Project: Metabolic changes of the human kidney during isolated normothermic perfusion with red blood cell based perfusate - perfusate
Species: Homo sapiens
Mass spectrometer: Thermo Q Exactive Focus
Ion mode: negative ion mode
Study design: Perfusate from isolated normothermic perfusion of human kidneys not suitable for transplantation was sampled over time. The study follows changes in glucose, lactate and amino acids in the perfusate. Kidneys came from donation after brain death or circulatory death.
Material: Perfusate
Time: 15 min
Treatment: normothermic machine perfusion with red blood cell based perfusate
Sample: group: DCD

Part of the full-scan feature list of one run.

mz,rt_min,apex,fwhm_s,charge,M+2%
301.060,1.49,1.4e5,5,-,-
242.056,1.49,1.3e5,8,-,-
539.504,1.49,1.3e5,2,-,-
421.280,1.49,1.2e5,3,-,-
537.489,1.49,1.2e5,2,-,-
161.986,1.49,9.7e4,10,-,-
355.158,1.49,9.7e4,2,-,-
563.503,1.49,7.5e4,3,-,-
391.072,1.49,7.4e4,4,-,-
341.249,1.49,6.7e4,3,-,-
325.238,1.49,6.5e4,4,-,-
542.318,1.49,6.5e4,2,-,-
227.997,1.49,6.4e4,3,-,-
131.061,1.49,6.3e4,5,-,-
74.033,1.49,6.2e4,77,-,-
285.028,1.49,6.2e4,7,-,-
561.488,1.49,5.6e4,3,-,-
445.139,1.49,5.0e4,9,-,-
439.379,1.49,4.2e4,5,-,-
301.238,1.49,2.8e5,3,-,-
431.207,1.49,2.2e5,4,1,-
387.097,1.49,2.2e5,6,1,-
511.473,1.49,1.9e5,2,-,-
375.024,1.49,1.8e5,5,1,-
337.236,1.49,1.8e5,3,-,-
358.241,1.49,1.5e5,2,-,-
216.880,1.49,1.4e5,1,-,-
434.182,1.49,1.4e5,4,-,-
169.087,1.49,1.2e5,12,-,-
341.175,1.49,1.1e5,5,-,-
138.019,1.49,1.1e5,20,-,-
535.473,1.49,1.1e5,2,-,-
431.032,1.49,9.0e4,6,-,-
446.085,1.49,8.9e4,18,-,-
365.267,1.49,8.2e4,6,-,-
449.042,1.49,8.1e4,3,-,-
339.253,1.49,7.5e4,3,-,-
267.054,1.49,7.2e4,18,-,-
150.009,1.49,6.9e4,9,-,-
251.201,1.49,6.1e4,3,-,-
189.002,1.49,5.7e4,12,-,-
317.000,1.49,4.7e4,5,-,-
251.352,1.50,2.9e5,2,-,-
137.024,1.50,2.9e5,5,-,-
301.005,1.50,2.7e5,4,-,-
91.022,1.50,2.6e5,5,-,-
163.113,1.50,2.5e5,8,-,-
389.076,1.50,2.3e5,7,-,-
420.418,1.50,1.8e5,2,-,-
226.181,1.50,1.7e5,6,-,-
377.003,1.50,1.4e5,2,-,-
182.046,1.50,1.4e5,5,-,-
249.186,1.50,1.3e5,2,-,-
433.012,1.50,1.2e5,4,-,-
188.986,1.50,1.1e5,16,-,-
178.880,1.50,1.1e5,8,-,-
538.642,1.50,8.8e4,1,-,-
507.030,1.50,7.0e4,3,-,-
463.094,1.50,6.2e4,5,-,-
226.007,1.50,2.3e5,4,-,-
508.743,1.50,2.1e5,1,-,-
238.343,1.50,2.0e5,2,-,-
399.348,1.50,1.9e5,2,-,-
248.080,1.50,1.8e5,2,-,-
537.415,1.50,1.7e5,2,-,-
295.227,1.50,1.7e5,2,-,-
349.352,1.50,1.6e5,2,-,-
302.984,1.50,1.6e5,2,-,-
425.363,1.50,1.4e5,3,-,-
357.013,1.50,1.3e5,5,-,-
136.040,1.50,1.3e5,3,-,-
447.133,1.50,1.2e5,2,-,-
449.363,1.50,1.1e5,2,-,-
221.154,1.50,1.1e5,2,-,-
591.461,1.50,1.1e5,2,-,-
145.050,1.50,9.8e4,2,-,-
222.315,1.50,9.6e4,2,-,-
195.139,1.50,9.2e4,4,-,-
312.379,1.50,9.1e4,2,-,-
343.191,1.50,8.8e4,2,-,-
383.173,1.50,8.7e4,2,-,-
517.389,1.50,7.8e4,2,-,-
167.107,1.50,7.4e4,4,-,-
573.451,1.50,7.4e4,2,-,-
541.455,1.50,7.4e4,2,-,-
358.992,1.50,7.3e4,5,-,-
494.437,1.50,7.3e4,1,-,-
335.367,1.50,6.5e4,2,-,-
348.104,1.50,6.3e4,15,-,-
270.088,1.50,6.0e4,18,-,-
467.374,1.51,3.0e5,2,1,-
269.212,1.51,2.7e5,2,-,-
311.223,1.51,2.5e5,2,-,-
539.431,1.51,2.4e5,2,-,-
246.117,1.51,2.3e5,2,-,-
445.332,1.51,2.0e5,2,1,-
197.154,1.51,1.9e5,2,-,-
201.149,1.51,1.8e5,2,-,-
313.238,1.51,1.8e5,3,-,-
309.156,1.51,1.8e5,3,-,-
215.165,1.51,1.8e5,3,-,-
213.149,1.51,1.7e5,3,-,-
356.170,1.51,1.7e5,3,-,-
221.082,1.51,1.7e5,3,-,-
447.348,1.51,1.7e5,2,-,-
309.172,1.51,1.6e5,7,-,-
161.097,1.51,1.5e5,7,-,-
465.359,1.51,1.4e5,2,-,-
288.074,1.51,1.3e5,15,-,-
493.389,1.51,1.3e5,2,-,-
183.139,1.51,1.3e5,2,-,-
495.406,1.51,1.3e5,2,-,-
244.137,1.51,1.2e5,2,-,-
299.369,1.51,1.1e5,2,-,-
519.406,1.51,9.4e4,2,-,-
511.400,1.51,8.7e4,2,-,-
211.134,1.51,8.4e4,10,-,-
521.421,1.51,7.6e4,2,-,-
211.097,1.51,7.4e4,4,-,-
250.342,1.51,7.4e4,2,-,-
555.153,1.51,7.3e4,11,-,-
577.483,1.51,7.3e4,1,-,-
303.039,1.51,6.8e4,4,-,-
243.160,1.51,6.2e4,3,-,-
183.102,1.51,6.1e4,5,-,-
483.368,1.51,5.0e4,1,-,-
237.149,1.51,4.7e4,6,-,-
185.118,1.52,1.7e5,4,-,-
329.232,1.52,1.5e5,3,-,-
243.196,1.52,1.4e5,2,-,-
463.342,1.52,9.4e4,2,-,-
325.201,1.52,9.1e4,2,-,-
253.144,1.52,9.0e4,3,-,-
439.343,1.52,8.8e4,2,-,-
575.468,1.52,8.5e4,2,-,-
271.191,1.52,7.7e4,2,-,-
257.175,1.52,6.3e4,3,-,-
155.108,1.52,6.1e4,3,-,-
148.906,1.52,6.0e4,11,-,-
191.108,1.52,5.1e4,16,-,-
389.136,1.52,1.2e5,3,-,-
130.087,1.52,1.0e5,32,-,-
75.009,1.52,8.5e4,7,-,-
155.071,1.52,7.5e4,6,-,-
173.118,1.52,7.5e4,4,-,-
343.212,1.52,7.0e4,3,-,-
167.057,1.52,6.6e4,14,-,-
150.056,1.52,6.1e4,13,-,-
159.066,1.52,5.1e4,5,-,-
96.976,1.53,9.5e4,7,-,-
255.087,1.53,8.5e4,5,-,-
185.082,1.53,7.6e4,7,-,-
181.087,1.53,7.2e4,3,-,-
182.009,1.53,7.1e4,13,-,-
453.085,1.53,6.7e4,3,-,-
117.056,1.53,6.5e4,17,-,-
128.949,1.53,6.2e4,3,-,-
201.077,1.53,4.9e4,13,-,-
287.222,1.53,2.1e5,3,-,-
185.045,1.53,1.4e5,17,-,-
332.083,1.53,1.3e5,19,-,-
430.193,1.53,1.1e5,3,-,-
235.973,1.53,1.1e5,16,-,-
370.060,1.53,8.6e4,15,-,-
308.060,1.53,7.6e4,14,-,-
242.873,1.53,6.3e4,6,-,-
168.050,1.53,5.9e4,12,-,-
199.061,1.53,5.6e4,15,-,-
152.986,1.53,5.1e4,3,-,-
123.021,1.53,4.9e4,11,-,-
239.095,1.54,2.0e5,3,-,-
183.015,1.54,1.9e5,11,-,-
227.041,1.54,1.2e5,15,-,-
243.036,1.54,9.8e4,9,-,-
164.895,1.54,6.4e4,7,-,-
364.055,1.54,5.9e4,15,-,-
352.056,1.54,5.4e4,2,-,-
197.030,1.54,4.2e4,3,-,-
143.154,1.54,3.0e5,3,-,-
161.894,1.54,6.2e4,4,-,-
166.983,1.55,3.0e5,84,-,-
146.908,1.55,1.4e5,13,-,-
157.050,1.55,1.0e5,20,-,-
125.900,1.55,8.0e4,4,-,-
85.029,1.55,5.9e4,20,-,-
118.004,1.55,5.7e4,22,-,-
213.124,1.55,4.0e4,3,-,-
183.066,1.55,3.3e4,15,-,-
108.996,1.55,2.7e5,19,-,-
98.972,1.55,7.0e4,4,-,-
113.024,1.55,3.3e4,15,-,-
151.051,1.56,2.7e5,35,-,-
137.036,1.56,1.0e5,16,-,-
147.946,1.56,6.3e4,11,-,-
83.025,1.56,5.3e4,9,-,-
149.944,1.56,3.7e4,10,-,-
131.009,1.56,3.4e4,3,-,-
145.097,1.56,3.2e4,4,-,-
123.902,1.57,2.8e5,16,-,-
186.077,1.57,8.1e4,12,-,-
123.988,1.57,6.2e4,19,-,-
214.047,1.57,4.9e4,8,-,-
180.999,1.57,4.9e4,14,-,-
169.025,1.57,4.6e4,4,-,-
116.071,1.57,4.3e4,27,-,-
164.056,1.57,5.4e4,16,-,-
176.909,1.57,4.0e4,4,-,-
99.006,1.58,1.2e5,16,-,-
125.900,1.58,9.8e4,5,-,-
123.027,1.58,4.4e4,5,-,-
304.078,1.58,5.0e4,11,-,-
121.039,1.59,1.2e5,25,-,-
156.998,1.59,4.9e4,6,-,-
218.876,1.59,4.5e4,4,-,-
129.019,1.60,2.4e5,23,-,-
179.918,1.60,8.9e4,21,-,-
140.919,1.60,4.4e4,14,-,-
247.990,1.61,1.0e5,13,-,-
159.869,1.61,8.9e4,15,-,-
284.919,1.61,3.7e4,6,-,-
143.915,1.61,3.2e4,3,-,-
113.022,1.61,1.1e5,15,-,-
452.192,1.62,9.7e4,10,-,-
253.144,1.62,3.8e4,5,-,-
289.075,1.62,3.6e4,6,-,-
254.961,1.62,3.4e4,16,-,-
695.309,1.62,3.3e4,5,-,-
243.196,1.62,3.3e4,3,-,-
143.063,1.62,2.6e5,2,-,-
368.081,1.62,1.6e5,14,-,-
224.803,1.62,8.2e4,14,-,-
226.801,1.62,5.7e4,14,-,-
181.917,1.62,5.0e4,11,-,-
199.823,1.62,4.7e4,9,-,-
157.976,1.62,4.6e4,12,-,-
375.024,1.62,4.3e4,4,-,-
375.042,1.62,3.8e4,5,-,-
95.025,1.62,3.3e4,14,-,-
287.222,1.63,2.4e5,4,1,-
355.165,1.63,2.3e5,5,-,-
417.159,1.63,2.0e5,4,1,-
189.113,1.63,1.4e5,9,-,-
101.024,1.63,1.2e5,21,-,-
201.822,1.63,8.5e4,7,-,-
309.156,1.63,8.5e4,4,-,-
173.072,1.63,7.0e4,25,-,-
143.143,1.63,6.0e4,9,-,-
142.918,1.63,5.3e4,17,-,-
285.065,1.63,3.7e4,4,-,-
433.086,1.63,3.6e4,3,-,-
133.087,1.63,3.1e4,3,-,-
113.097,1.64,1.1e5,4,-,-
453.085,1.64,7.4e4,4,-,-
398.486,1.64,5.8e4,3,-,-
204.981,1.64,3.6e4,6,-,-
92.034,1.64,7.9e4,31,-,-
435.163,1.64,6.1e4,5,-,-
309.204,1.64,5.3e4,3,-,-
224.062,1.64,4.8e4,4,-,-
253.111,1.64,4.0e4,2,-,-
187.061,1.64,3.4e4,6,-,-
145.086,1.64,3.1e4,9,-,-
143.155,1.65,3.0e5,4,-,-
204.132,1.65,1.5e5,5,-,-
343.025,1.65,6.3e4,4,-,-
250.144,1.65,5.4e4,29,-,-
300.094,1.65,5.4e4,15,-,-
352.056,1.65,3.8e4,4,-,-
180.957,1.65,3.6e4,11,-,-
231.160,1.65,3.5e4,7,-,-
169.025,1.65,3.5e4,8,-,-
197.115,1.65,3.2e4,4,-,-
319.139,1.65,1.9e5,8,1,-
438.138,1.65,1.1e5,5,-,-
211.095,1.65,8.2e4,4,-,-
239.092,1.65,7.7e4,3,-,-
201.113,1.65,6.3e4,8,-,-
227.129,1.65,4.8e4,7,-,-
127.040,1.65,4.7e4,14,-,-
344.052,1.65,4.6e4,5,-,-
268.031,1.65,4.5e4,7,-,-
373.062,1.65,4.2e4,4,-,-
640.244,1.65,3.9e4,4,-,-
180.878,1.65,3.5e4,8,-,-
153.055,1.65,3.4e4,8,-,-
133.051,1.66,2.8e5,17,-,-
178.815,1.66,2.3e5,15,-,-
143.072,1.66,9.7e4,3,-,-
241.106,1.66,6.7e4,9,-,-
123.012,1.66,4.8e4,13,-,-
103.040,1.66,1.4e5,18,-,-
117.019,1.66,4.7e4,16,-,-
169.849,1.66,3.3e4,11,-,-
360.115,1.67,1.2e5,13,-,-
168.999,1.67,8.4e4,8,-,-
119.070,1.67,3.3e4,22,-,-
236.971,1.68,1.2e5,17,-,-
180.813,1.68,1.0e5,16,-,-
428.103,1.68,7.9e4,16,-,-
105.019,1.68,5.9e4,13,-,-
172.097,1.68,4.1e4,14,-,-
156.998,1.68,3.8e4,7,-,-
143.021,1.68,5.3e4,17,-,-
254.015,1.69,3.2e4,9,-,-
135.047,1.69,6.4e4,19,-,-
244.897,1.69,5.2e4,10,-,-
176.817,1.70,1.4e5,16,-,-
217.878,1.70,8.7e4,5,-,-
156.990,1.70,2.5e5,22,-,-
181.009,1.70,6.1e4,14,-,-
223.020,1.70,5.6e4,9,-,-
186.973,1.70,3.5e4,12,-,-
162.913,1.71,4.2e4,26,-,-
143.062,1.72,2.6e5,11,-,-
123.027,1.72,3.2e4,6,-,-
143.153,1.73,2.2e5,1,-,-
432.151,1.73,9.6e4,6,-,-
174.059,1.73,6.5e4,5,-,-
229.119,1.73,5.2e4,17,-,-
136.863,1.73,1.4e5,12,-,-
125.900,1.73,7.4e4,9,-,-
127.001,1.74,2.1e5,19,-,-
192.856,1.74,8.6e4,7,-,-
115.004,1.75,2.5e5,20,-,-
169.834,1.75,1.8e5,11,-,-
190.859,1.75,1.5e5,7,-,-
143.063,1.75,1.3e5,4,-,-
214.021,1.75,7.5e4,6,-,-
344.037,1.75,4.6e4,8,-,-
247.892,1.76,5.5e4,5,-,-
105.019,1.76,5.5e4,19,-,-
230.869,1.77,3.3e4,11,-,-
167.837,1.78,1.3e5,11,-,-
220.873,1.78,9.7e4,6,-,-
171.831,1.78,8.9e4,11,-,-
213.784,1.78,4.4e4,12,-,-
233.810,1.78,4.2e4,6,-,-
193.854,1.79,1.6e5,7,-,-
195.851,1.79,3.6e4,8,-,-
143.868,1.80,3.3e4,5,-,-
156.012,1.81,3.4e4,24,-,-
143.154,1.82,2.1e5,4,-,-
235.808,1.82,5.1e4,7,-,-
180.842,1.83,1.2e5,13,-,-
178.844,1.83,1.2e5,13,-,-
138.890,1.83,5.9e4,8,-,-
180.078,1.83,5.7e4,9,-,-
163.008,1.83,4.2e4,24,-,-
125.900,1.84,4.0e4,6,-,-
208.789,1.85,3.9e4,8,-,-
143.061,1.85,2.1e5,3,1,-
161.108,1.85,1.1e5,11,-,-
433.087,1.86,4.1e4,10,-,-
143.144,1.86,5.4e4,12,-,-
137.892,1.87,2.6e5,8,1,-
153.868,1.87,8.8e4,6,-,-
235.120,1.87,5.9e4,14,-,-
333.131,1.87,3.4e4,12,-,-
143.063,1.88,2.1e5,2,-,-
210.088,1.88,1.3e5,11,-,-
155.866,1.88,5.2e4,7,-,-
194.093,1.88,5.0e4,12,-,-
161.071,1.88,4.7e4,25,-,-
191.107,1.88,4.4e4,26,-,-
192.077,1.88,3.8e4,16,-,-
435.084,1.88,3.5e4,10,-,-
175.124,1.88,7.5e4,15,-,-
177.905,1.88,5.4e4,10,-,-
134.080,1.88,3.3e4,17,-,-
121.944,1.89,1.7e5,17,-,-
319.152,1.89,5.0e4,12,-,-
165.894,1.89,7.0e4,10,-,-
407.033,1.89,6.5e4,8,-,-
208.921,1.89,6.2e4,9,-,-
143.061,1.90,2.0e5,3,-,-
217.854,1.90,8.4e4,14,-,-
179.902,1.90,3.7e4,13,-,-
169.017,1.90,2.7e5,27,-,-
201.906,1.90,9.1e4,11,-,-
214.859,1.90,3.9e4,7,-,-
338.067,1.90,3.7e4,8,-,-
405.015,1.90,3.5e4,5,-,-
144.967,1.90,3.1e4,7,-,-
232.979,1.91,5.5e4,5,-,-
186.973,1.91,5.5e4,4,-,-
173.957,1.91,4.7e4,6,-,-
116.894,1.91,3.7e4,2,-,-
336.071,1.92,9.6e4,9,-,-
118.969,1.92,7.6e4,10,-,-
152.939,1.92,7.4e4,9,-,-
76.970,1.92,5.6e4,9,-,-
261.077,1.92,5.4e4,5,-,-
368.081,1.92,3.6e4,5,-,-
427.114,1.92,3.5e4,6,-,-
307.114,1.92,3.4e4,3,-,-
174.954,1.92,3.3e4,4,-,-
230.012,1.92,2.8e5,7,-,-
116.972,1.92,1.9e5,11,-,-
212.002,1.92,1.0e5,5,-,-
128.949,1.92,7.4e4,10,-,-
